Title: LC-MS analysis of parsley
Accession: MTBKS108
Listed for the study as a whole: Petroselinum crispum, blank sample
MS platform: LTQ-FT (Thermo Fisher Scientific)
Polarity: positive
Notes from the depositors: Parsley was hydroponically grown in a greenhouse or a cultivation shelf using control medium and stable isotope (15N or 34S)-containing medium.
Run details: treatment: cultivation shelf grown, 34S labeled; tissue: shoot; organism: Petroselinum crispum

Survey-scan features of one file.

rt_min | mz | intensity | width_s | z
38.18 | 1167.391 | 6.6e4 | 13 | -
38.18 | 341.138 | 2.3e4 | 33 | -
38.25 | 389.217 | 1.2e5 | 34 | -
38.25 | 365.180 | 7.9e4 | 22 | -
38.25 | 701.265 | 6.0e4 | 21 | -
38.25 | 382.207 | 4.8e4 | 26 | -
38.25 | 484.276 | 3.2e4 | 22 | -
38.25 | 491.211 | 2.9e4 | 57 | -
38.25 | 348.202 | 2.6e4 | 29 | -
38.30 | 881.460 | 1.5e5 | 15 | -
38.30 | 486.289 | 9.0e4 | 22 | -
38.30 | 479.188 | 8.6e4 | 15 | -
38.30 | 356.095 | 6.9e4 | 20 | -
38.30 | 595.167 | 5.6e4 | 20 | -
38.30 | 463.215 | 5.0e4 | 16 | -
38.30 | 846.471 | 4.0e4 | 18 | -
38.30 | 805.403 | 3.7e4 | 18 | -
38.30 | 673.220 | 2.9e4 | 21 | -
38.30 | 354.176 | 2.5e4 | 20 | -
38.36 | 485.223 | 1.8e5 | 24 | 1
38.36 | 741.201 | 1.6e5 | 20 | -
38.36 | 549.123 | 1.5e5 | 24 | 1
38.36 | 363.165 | 3.4e4 | 26 | -
38.36 | 283.118 | 3.3e4 | 26 | -
38.36 | 319.139 | 3.1e4 | 11 | -
38.36 | 485.163 | 2.6e4 | 20 | -
38.36 | 507.208 | 2.4e4 | 15 | -
38.44 | 526.249 | 5.2e4 | 39 | -
38.44 | 497.223 | 3.9e4 | 50 | -
38.44 | 347.161 | 2.9e4 | 24 | -
38.51 | 301.070 | 1.5e5 | 21 | -
38.51 | 346.149 | 9.0e4 | 28 | -
38.51 | 329.122 | 3.7e4 | 28 | -
38.51 | 367.079 | 3.6e4 | 17 | -
38.51 | 520.464 | 2.4e4 | 164 | -
38.58 | 661.306 | 1.5e5 | 16 | -
38.58 | 315.180 | 8.0e4 | 20 | -
38.58 | 521.258 | 7.0e4 | 21 | -
38.58 | 675.748 | 4.0e4 | 92 | -
38.58 | 959.677 | 3.9e4 | 99 | -
38.58 | 747.090 | 3.5e4 | 103 | -
38.58 | 520.715 | 2.6e4 | 95 | -
38.64 | 464.138 | 2.0e5 | 15 | -
38.64 | 350.217 | 8.2e4 | 20 | -
38.71 | 325.139 | 1.6e5 | 15 | -
38.71 | 281.159 | 1.2e5 | 15 | -
38.71 | 451.157 | 6.7e4 | 15 | -
38.71 | 539.171 | 6.1e4 | 28 | -
38.71 | 500.149 | 6.1e4 | 23 | 1
38.71 | 435.184 | 5.3e4 | 19 | -
38.71 | 391.284 | 2.2e4 | 38 | -
38.77 | 518.244 | 1.4e5 | 18 | -
38.77 | 523.198 | 5.7e4 | 18 | -
38.77 | 750.207 | 4.4e4 | 58 | -
38.77 | 560.323 | 4.2e4 | 201 | -
38.77 | 1122.356 | 4.2e4 | 15 | -
38.77 | 563.833 | 3.6e4 | 239 | -
38.77 | 1125.876 | 2.6e4 | 21 | -
38.83 | 561.197 | 4.8e4 | 130 | -
38.83 | 204.086 | 3.0e4 | 35 | -
38.89 | 535.108 | 1.6e5 | 17 | 1
38.89 | 369.190 | 8.1e4 | 35 | -
38.89 | 533.150 | 7.9e4 | 24 | -
38.89 | 425.092 | 7.9e4 | 35 | -
38.89 | 962.244 | 6.3e4 | 275 | -
38.89 | 248.164 | 4.5e4 | 13 | -
38.89 | 507.208 | 4.4e4 | 24 | -
38.89 | 515.139 | 4.3e4 | 20 | -
38.89 | 481.136 | 3.9e4 | 42 | -
38.89 | 409.182 | 3.9e4 | 20 | -
38.94 | 207.138 | 1.9e5 | 20 | -
38.94 | 519.241 | 1.7e5 | 17 | -
38.94 | 790.420 | 1.7e5 | 13 | -
38.94 | 885.431 | 1.6e5 | 13 | 1
38.94 | 400.217 | 1.6e5 | 20 | -
38.94 | 786.409 | 1.3e5 | 17 | -
38.94 | 225.148 | 1.1e5 | 20 | -
38.94 | 813.208 | 9.6e4 | 24 | -
38.94 | 859.212 | 8.8e4 | 13 | -
38.94 | 404.227 | 8.6e4 | 17 | -
38.94 | 550.175 | 7.8e4 | 24 | -
38.94 | 425.160 | 7.6e4 | 20 | -
38.94 | 295.102 | 7.0e4 | 20 | -
38.94 | 562.952 | 5.8e4 | 349 | -
38.94 | 811.345 | 4.6e4 | 13 | -
38.94 | 787.423 | 4.2e4 | 13 | -
38.94 | 614.741 | 4.1e4 | 28 | -
38.94 | 383.190 | 3.6e4 | 13 | -
38.94 | 520.715 | 3.0e4 | 24 | -
38.99 | 613.249 | 1.5e5 | 20 | -
38.99 | 480.243 | 1.1e5 | 20 | -
38.99 | 509.223 | 8.9e4 | 44 | 1
38.99 | 648.289 | 4.4e4 | 13 | -
38.99 | 445.205 | 4.4e4 | 20 | -
38.99 | 595.238 | 3.8e4 | 17 | -
38.99 | 609.274 | 3.4e4 | 28 | -
38.99 | 677.023 | 2.8e4 | 55 | -
38.99 | 516.977 | 2.1e4 | 27 | -
39.05 | 681.165 | 6.9e4 | 31 | -
39.05 | 546.217 | 4.6e4 | 24 | -
39.05 | 407.190 | 3.6e4 | 17 | -
39.10 | 465.232 | 6.2e4 | 21 | -
39.10 | 850.560 | 4.4e4 | 24 | 3
39.10 | 381.139 | 3.4e4 | 22 | -
39.10 | 850.390 | 3.0e4 | 17 | 3
39.10 | 483.199 | 2.9e4 | 25 | -
39.16 | 565.118 | 9.0e4 | 15 | -
39.16 | 516.265 | 8.4e4 | 35 | 1
39.16 | 625.177 | 5.9e4 | 19 | -
39.16 | 483.192 | 3.1e4 | 38 | -
39.16 | 503.140 | 3.0e4 | 18 | -
39.23 | 549.124 | 9.2e4 | 18 | -
39.23 | 340.159 | 5.1e4 | 24 | -
39.23 | 479.213 | 4.9e4 | 24 | -
39.23 | 501.243 | 4.9e4 | 22 | -
39.23 | 517.202 | 4.6e4 | 15 | 1
39.30 | 485.128 | 4.9e4 | 27 | -
39.30 | 323.134 | 4.5e4 | 24 | -
39.30 | 520.216 | 2.9e4 | 17 | -
39.35 | 522.224 | 3.3e4 | 17 | -
39.35 | 249.061 | 2.7e4 | 21 | -
39.35 | 417.102 | 2.2e4 | 20 | -
39.41 | 679.221 | 1.7e5 | 24 | 1
39.41 | 444.280 | 4.0e4 | 15 | -
39.41 | 340.102 | 3.0e4 | 17 | -
39.41 | 352.161 | 2.0e4 | 17 | -
39.47 | 416.249 | 4.5e4 | 14 | -
39.47 | 549.291 | 2.6e4 | 17 | -
39.47 | 524.236 | 2.0e4 | 21 | -
39.51 | 511.238 | 1.4e5 | 17 | 1
39.51 | 406.242 | 8.6e4 | 13 | -
39.51 | 227.164 | 6.9e4 | 19 | -
39.51 | 434.274 | 4.6e4 | 16 | -
39.51 | 431.155 | 3.6e4 | 27 | -
39.51 | 717.276 | 3.2e4 | 16 | -
39.51 | 357.117 | 2.9e4 | 17 | -
39.51 | 427.174 | 2.5e4 | 13 | -
39.51 | 339.164 | 2.4e4 | 14 | -
39.55 | 566.122 | 3.0e4 | 34 | -
39.55 | 517.230 | 2.4e4 | 16 | -
39.59 | 455.249 | 3.7e4 | 16 | -
39.59 | 478.226 | 3.0e4 | 11 | -
39.63 | 631.260 | 1.9e5 | 19 | 1
39.63 | 427.086 | 8.8e4 | 30 | -
39.63 | 613.251 | 5.5e4 | 19 | -
39.63 | 588.247 | 5.5e4 | 24 | -
39.68 | 400.218 | 1.3e5 | 14 | -
39.68 | 447.222 | 1.1e5 | 16 | -
39.68 | 502.164 | 8.0e4 | 50 | -
39.68 | 295.103 | 7.3e4 | 17 | -
39.68 | 510.290 | 5.4e4 | 11 | -
39.68 | 597.278 | 3.5e4 | 14 | -
39.68 | 315.180 | 2.8e4 | 17 | -
39.68 | 411.113 | 2.2e4 | 57 | -
39.73 | 443.297 | 1.2e5 | 12 | -
39.73 | 964.824 | 6.8e4 | 98 | -
39.73 | 599.160 | 4.8e4 | 20 | -
39.73 | 381.175 | 3.3e4 | 20 | -
39.73 | 747.097 | 3.2e4 | 29 | -
39.73 | 677.016 | 2.5e4 | 24 | -
39.78 | 309.191 | 1.1e5 | 35 | -
39.78 | 288.144 | 4.3e4 | 15 | -
39.78 | 748.645 | 2.5e4 | 39 | -
39.83 | 813.212 | 5.3e4 | 12 | -
39.83 | 458.295 | 4.7e4 | 29 | -
39.83 | 398.203 | 3.3e4 | 12 | -
39.83 | 390.138 | 2.9e4 | 33 | -
39.83 | 326.217 | 2.0e4 | 12 | -
39.88 | 621.182 | 1.1e5 | 19 | -
39.88 | 367.196 | 9.7e4 | 19 | -
39.88 | 384.222 | 9.5e4 | 16 | -
39.88 | 516.263 | 7.1e4 | 22 | -
39.88 | 627.155 | 3.7e4 | 12 | -
39.88 | 271.059 | 2.7e4 | 35 | -
39.88 | 651.250 | 2.6e4 | 35 | -
39.92 | 205.143 | 5.1e4 | 16 | -
39.92 | 959.683 | 4.0e4 | 29 | -
39.92 | 433.169 | 3.9e4 | 61 | -
39.92 | 323.207 | 2.7e4 | 24 | -
39.92 | 420.186 | 2.1e4 | 19 | -
39.99 | 522.215 | 8.6e4 | 20 | -
39.99 | 641.268 | 3.8e4 | 22 | -
40.05 | 556.238 | 1.9e5 | 23 | 1
40.05 | 425.144 | 5.6e4 | 18 | -
40.05 | 341.138 | 4.4e4 | 23 | -
40.14 | 482.259 | 2.1e5 | 22 | -
40.14 | 441.233 | 8.5e4 | 18 | -
40.14 | 447.222 | 7.3e4 | 18 | -
40.14 | 503.188 | 5.1e4 | 25 | -
40.14 | 510.154 | 3.4e4 | 27 | -
40.14 | 516.972 | 2.1e4 | 64 | -
40.21 | 345.154 | 1.4e5 | 19 | -
40.21 | 380.191 | 1.2e5 | 23 | -
40.21 | 861.431 | 1.1e5 | 14 | -
40.21 | 447.113 | 7.4e4 | 27 | -
40.21 | 227.164 | 3.2e4 | 31 | -
40.30 | 614.737 | 3.9e4 | 108 | -
40.30 | 606.284 | 3.3e4 | 27 | -
40.37 | 629.264 | 1.8e5 | 22 | 1
40.37 | 706.233 | 1.1e5 | 13 | -
40.37 | 633.275 | 7.5e4 | 32 | -
40.37 | 387.201 | 7.0e4 | 26 | -
40.37 | 432.185 | 6.9e4 | 18 | -
40.37 | 451.178 | 6.8e4 | 27 | -
40.37 | 843.092 | 3.9e4 | 49 | -
40.37 | 513.254 | 3.2e4 | 35 | -
40.44 | 450.196 | 1.7e5 | 16 | -
40.44 | 367.197 | 5.2e4 | 16 | -
40.44 | 747.090 | 3.1e4 | 27 | -
40.51 | 631.260 | 2.0e5 | 21 | 1
40.51 | 465.232 | 1.9e5 | 20 | 1
40.51 | 430.134 | 1.2e5 | 26 | -
40.51 | 395.097 | 6.0e4 | 30 | -
40.51 | 667.242 | 5.1e4 | 22 | -
40.51 | 453.199 | 3.9e4 | 22 | -
40.51 | 1124.106 | 3.3e4 | 87 | -
40.51 | 451.063 | 2.7e4 | 18 | -
40.57 | 340.102 | 1.1e5 | 34 | -
40.57 | 361.089 | 1.0e5 | 30 | -
40.57 | 497.113 | 9.7e4 | 26 | -
40.57 | 683.215 | 8.1e4 | 22 | -
40.57 | 368.191 | 7.4e4 | 26 | -
40.57 | 249.060 | 7.2e4 | 30 | -
40.57 | 967.407 | 7.0e4 | 36 | -
40.57 | 553.176 | 6.6e4 | 22 | -
40.57 | 698.169 | 6.5e4 | 18 | -
40.57 | 511.239 | 5.8e4 | 34 | -
40.57 | 479.104 | 5.4e4 | 22 | -
40.57 | 231.050 | 5.1e4 | 26 | -
40.57 | 345.115 | 4.8e4 | 26 | -
40.57 | 627.248 | 4.2e4 | 16 | -
40.57 | 519.212 | 4.0e4 | 147 | -
40.57 | 393.097 | 4.0e4 | 26 | -
40.57 | 417.071 | 3.1e4 | 22 | -
40.57 | 445.204 | 2.4e4 | 45 | -
40.64 | 669.294 | 1.0e5 | 30 | 1
40.64 | 697.161 | 4.4e4 | 22 | -
40.64 | 418.079 | 4.2e4 | 26 | -
40.64 | 565.119 | 3.6e4 | 18 | -
40.64 | 615.267 | 3.4e4 | 14 | -
40.64 | 563.834 | 2.8e4 | 26 | -
40.64 | 425.309 | 2.0e4 | 29 | -
40.70 | 456.244 | 1.5e5 | 17 | -
40.70 | 607.204 | 9.5e4 | 53 | 1
40.70 | 507.207 | 7.2e4 | 18 | -
40.70 | 551.211 | 7.2e4 | 14 | -
40.70 | 484.275 | 7.1e4 | 14 | -
40.70 | 521.259 | 6.7e4 | 22 | -
40.70 | 477.171 | 4.0e4 | 14 | -
40.70 | 461.199 | 3.5e4 | 18 | -
40.70 | 506.163 | 3.3e4 | 46 | -
40.70 | 965.265 | 2.2e4 | 22 | -
40.80 | 393.175 | 8.0e4 | 33 | -
40.80 | 436.217 | 3.6e4 | 18 | -
40.80 | 491.213 | 2.3e4 | 32 | -
40.87 | 517.228 | 1.1e5 | 12 | -
40.87 | 455.131 | 6.5e4 | 18 | -
40.87 | 462.234 | 4.9e4 | 29 | -
40.93 | 750.213 | 2.8e4 | 19 | -
40.93 | 473.201 | 2.5e4 | 21 | -
40.99 | 323.206 | 1.6e5 | 38 | -
40.99 | 609.274 | 1.2e5 | 21 | -
40.99 | 472.275 | 9.5e4 | 43 | 1
40.99 | 612.649 | 2.9e4 | 44 | -
40.99 | 1122.346 | 2.8e4 | 73 | -
40.99 | 477.140 | 2.2e4 | 17 | -
40.99 | 418.205 | 2.1e4 | 46 | -
41.06 | 385.185 | 1.4e5 | 21 | -
41.06 | 513.159 | 1.3e5 | 25 | -
41.06 | 480.243 | 1.2e5 | 25 | -
41.06 | 530.185 | 7.3e4 | 25 | -
41.06 | 247.096 | 5.0e4 | 17 | -
41.06 | 445.207 | 3.7e4 | 146 | -
41.06 | 508.276 | 2.0e4 | 17 | -
41.14 | 458.223 | 2.0e5 | 21 | -
41.14 | 425.144 | 1.4e5 | 21 | -
41.14 | 488.213 | 5.5e4 | 25 | -
41.14 | 321.081 | 5.0e4 | 21 | -
41.14 | 465.137 | 3.7e4 | 25 | -
41.14 | 748.640 | 2.5e4 | 60 | -
41.14 | 562.073 | 2.5e4 | 38 | -
41.22 | 415.123 | 1.1e5 | 31 | 1
41.22 | 432.150 | 8.0e4 | 31 | -
41.22 | 513.256 | 7.5e4 | 31 | -
41.22 | 347.170 | 6.1e4 | 30 | -
41.22 | 567.301 | 3.2e4 | 21 | -
41.22 | 441.104 | 2.4e4 | 32 | -
41.28 | 363.180 | 1.3e5 | 17 | -
41.28 | 542.260 | 7.4e4 | 17 | -
41.28 | 525.233 | 7.2e4 | 17 | -
41.28 | 345.169 | 6.6e4 | 22 | -
41.28 | 350.217 | 3.8e4 | 37 | -
41.28 | 1127.642 | 3.1e4 | 35 | -
41.28 | 390.137 | 2.8e4 | 17 | -
41.28 | 453.081 | 2.4e4 | 17 | -
41.28 | 520.463 | 2.4e4 | 102 | -
41.28 | 660.225 | 2.3e4 | 30 | -
41.35 | 681.165 | 1.8e5 | 17 | 1
41.35 | 570.276 | 1.3e5 | 17 | -
41.35 | 507.206 | 1.2e5 | 17 | -
41.35 | 412.217 | 8.5e4 | 17 | -
41.35 | 393.212 | 5.6e4 | 17 | -
41.35 | 717.254 | 3.0e4 | 31 | -
41.43 | 509.178 | 7.4e4 | 20 | -
41.43 | 387.201 | 5.6e4 | 32 | -
41.43 | 413.143 | 3.1e4 | 35 | -
41.51 | 463.216 | 5.1e4 | 24 | -
41.51 | 399.165 | 4.6e4 | 64 | -
41.51 | 503.248 | 3.2e4 | 16 | -
41.51 | 503.189 | 2.6e4 | 24 | -
41.57 | 465.233 | 1.5e5 | 21 | 1
41.57 | 482.259 | 1.4e5 | 21 | -
41.57 | 467.248 | 1.3e5 | 21 | 1
41.57 | 609.276 | 8.0e4 | 21 | -
41.57 | 383.206 | 6.9e4 | 21 | -
41.57 | 447.223 | 6.8e4 | 16 | -
41.57 | 545.223 | 6.8e4 | 16 | -
41.57 | 685.397 | 6.1e4 | 15 | -
41.57 | 643.321 | 4.2e4 | 21 | -
41.57 | 309.191 | 4.1e4 | 39 | -
41.57 | 315.180 | 3.9e4 | 16 | -
41.57 | 484.275 | 3.7e4 | 25 | -
41.57 | 390.220 | 2.9e4 | 42 | -
41.57 | 715.372 | 2.4e4 | 104 | -
41.62 | 547.238 | 7.6e4 | 31 | 1
41.62 | 333.190 | 4.5e4 | 20 | -
41.62 | 352.161 | 3.8e4 | 21 | -
41.70 | 425.144 | 1.6e5 | 17 | 1
41.70 | 659.292 | 8.9e4 | 17 | -
41.70 | 542.243 | 8.8e4 | 17 | -
41.70 | 309.133 | 7.0e4 | 17 | -
41.70 | 245.081 | 6.6e4 | 17 | -
41.70 | 768.272 | 6.6e4 | 15 | -
41.70 | 421.045 | 5.0e4 | 37 | -
41.70 | 442.172 | 4.6e4 | 14 | -
41.70 | 561.195 | 4.5e4 | 132 | -
41.76 | 365.063 | 1.5e5 | 33 | -
41.76 | 707.125 | 1.3e5 | 33 | 1
41.76 | 677.165 | 9.5e4 | 27 | -
41.76 | 499.240 | 5.8e4 | 25 | -
41.76 | 765.222 | 4.8e4 | 25 | -
41.76 | 1004.261 | 4.2e4 | 15 | -
41.76 | 1124.128 | 3.2e4 | 50 | -
41.81 | 323.206 | 1.4e5 | 20 | -
41.81 | 372.165 | 1.2e5 | 30 | -
41.81 | 781.348 | 1.1e5 | 15 | -
41.81 | 349.089 | 8.2e4 | 33 | 1
41.81 | 472.274 | 6.9e4 | 15 | -
41.81 | 478.228 | 5.3e4 | 25 | -
41.81 | 962.242 | 5.0e4 | 55 | -
41.81 | 563.834 | 4.1e4 | 95 | -
41.81 | 482.103 | 2.6e4 | 52 | -
41.86 | 670.233 | 2.1e5 | 25 | -
41.86 | 436.217 | 2.0e5 | 25 | -
41.86 | 745.292 | 1.8e5 | 25 | 1
41.86 | 325.113 | 1.4e5 | 25 | -
41.86 | 489.160 | 1.4e5 | 25 | -
41.86 | 419.190 | 1.3e5 | 20 | -
41.86 | 762.318 | 1.2e5 | 20 | -
41.86 | 389.217 | 1.2e5 | 36 | -
41.86 | 675.186 | 7.8e4 | 25 | -
41.86 | 383.170 | 7.6e4 | 20 | -
41.86 | 815.264 | 7.3e4 | 15 | -
41.86 | 680.167 | 6.8e4 | 25 | -
41.86 | 608.218 | 6.5e4 | 27 | -
41.86 | 870.161 | 6.3e4 | 25 | -
41.86 | 706.122 | 6.3e4 | 30 | -
41.86 | 1033.223 | 6.0e4 | 25 | -
41.86 | 206.081 | 5.8e4 | 25 | -
41.86 | 672.181 | 5.7e4 | 20 | -
41.86 | 614.744 | 5.2e4 | 80 | -
41.86 | 673.219 | 5.0e4 | 194 | -
41.86 | 750.205 | 4.4e4 | 36 | -
41.86 | 464.248 | 4.0e4 | 20 | -
41.86 | 517.115 | 3.9e4 | 20 | -
41.86 | 562.073 | 3.2e4 | 47 | -
41.86 | 204.086 | 2.1e4 | 51 | -
41.86 | 520.335 | 2.0e4 | 71 | -
41.95 | 843.223 | 1.2e5 | 40 | 1
41.95 | 445.133 | 6.3e4 | 30 | -
41.95 | 520.716 | 2.8e4 | 126 | -
41.95 | 520.466 | 2.3e4 | 40 | -
42.03 | 249.060 | 5.6e4 | 29 | -
42.03 | 425.093 | 5.5e4 | 55 | -
42.03 | 490.227 | 3.8e4 | 24 | -
42.03 | 537.125 | 2.6e4 | 26 | -
42.12 | 535.273 | 1.6e5 | 26 | -
42.12 | 430.134 | 1.5e5 | 31 | 1
42.12 | 437.219 | 8.4e4 | 21 | -
42.12 | 231.050 | 2.3e4 | 32 | -
42.21 | 339.107 | 1.1e5 | 22 | -
42.21 | 443.190 | 1.1e5 | 16 | -
42.21 | 607.202 | 8.4e4 | 32 | -
42.21 | 482.259 | 7.9e4 | 26 | -
42.29 | 653.282 | 1.8e5 | 25 | 1
42.39 | 727.211 | 2.0e5 | 26 | 1
42.39 | 585.238 | 9.3e4 | 53 | 1
42.39 | 651.248 | 6.1e4 | 23 | -
42.39 | 720.212 | 3.5e4 | 38 | -
42.39 | 508.272 | 2.9e4 | 47 | -
